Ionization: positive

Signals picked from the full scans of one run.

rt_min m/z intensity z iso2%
18.03 108.966 9.1e0 - -
18.03 496.691 8.9e0 - -
18.03 109.969 8.1e0 - -
18.04 414.726 4.2e1 - -
18.04 117.938 3.1e1 - -
18.04 131.975 2.5e1 - -
18.04 223.902 1.8e1 - -
18.04 187.958 1.4e1 - -
18.05 185.958 3.8e1 - -
18.05 455.739 3.0e1 - -
18.05 166.451 9.1e0 - -
18.05 173.943 6.1e0 - -
18.05 293.837 3.8e1 - -
18.05 145.930 3.1e1 - -
18.05 109.026 1.7e1 - -
18.06 532.634 9.1e0 - -
18.06 104.959 6.1e0 - -
18.07 310.835 4.4e1 - -
18.08 165.445 3.4e1 - -
18.08 134.476 1.4e1 - -
18.08 195.915 1.3e1 - -
18.09 183.990 1.8e1 - -
18.09 191.929 1.2e1 - -
18.10 145.935 3.0e1 - -
18.10 185.962 2.0e1 - -
18.10 364.765 8.1e0 - -
18.10 146.978 2.0e1 - -
18.10 144.979 1.6e1 - -
18.10 131.929 1.2e1 - -
18.10 100.013 7.1e0 - -
18.11 184.988 1.5e1 - -
18.11 187.952 1.3e1 - -
18.11 111.521 1.0e1 - -
18.12 159.970 5.8e1 - -
18.12 414.714 4.4e1 - -
18.12 115.971 3.8e1 - -
18.12 338.826 3.7e1 - -
18.12 263.859 3.3e1 - -
18.12 112.022 1.8e1 - -
18.12 427.725 7.4e0 - -
18.13 133.969 1.4e1 - -
18.13 301.884 1.1e1 - -
18.13 427.748 1.1e1 - -
18.14 241.880 2.9e1 - -
18.14 304.879 2.2e1 - -
18.16 149.956 1.7e1 - -
18.16 108.967 1.0e1 - -
18.16 110.974 1.0e1 - -
18.16 134.478 6.9e0 - -
18.16 109.023 6.1e0 - -
18.17 310.833 3.5e1 - -
18.17 155.986 1.1e1 - -
18.18 288.874 1.2e1 - -
18.19 103.961 1.1e1 - -
18.20 126.968 1.8e1 - -
18.20 225.884 9.1e0 - -
18.21 338.829 3.3e1 - -
18.21 184.976 1.8e1 - -
18.21 100.512 1.5e1 - -
18.21 263.853 3.9e1 - -
18.21 156.962 1.4e1 - -
18.21 146.977 8.8e0 - -
18.22 134.475 6.1e0 - -
18.23 480.673 1.6e1 - -
18.24 144.936 1.4e1 - -
18.25 111.975 5.1e1 - -
18.27 159.968 4.6e1 - -
18.27 129.959 1.4e1 - -
18.27 114.973 5.1e1 - -
18.27 410.747 1.5e1 - -
18.28 112.021 1.3e1 - -
18.28 135.947 7.1e0 - -
18.29 414.721 2.7e1 - -
18.29 318.780 1.3e1 - -
18.29 398.729 8.3e0 - -
18.30 244.857 2.1e1 - -
18.30 125.469 6.1e0 - -
18.32 363.766 2.5e1 - -
18.32 110.527 7.1e0 - -
18.32 158.000 1.6e1 - -
18.32 131.933 1.1e1 - -
18.33 100.514 1.3e1 - -
18.33 165.448 1.3e1 - -
18.33 149.955 1.1e1 - -
18.34 117.936 2.3e1 - -
18.34 108.964 8.1e0 - -
18.35 304.880 1.2e1 - -
18.36 143.960 5.2e1 - -
18.36 412.745 9.1e0 - -
18.36 103.956 6.1e0 - -
18.37 139.965 4.9e1 - -
18.37 114.972 4.5e1 - -
18.37 210.914 8.8e0 - -
18.38 262.843 1.2e1 - -
18.38 156.965 1.7e1 - -
18.39 131.930 7.1e0 - -
18.39 110.982 6.2e0 - -
18.40 304.870 1.1e1 - -
18.41 145.932 4.1e1 - -
18.41 102.021 1.0e1 - -
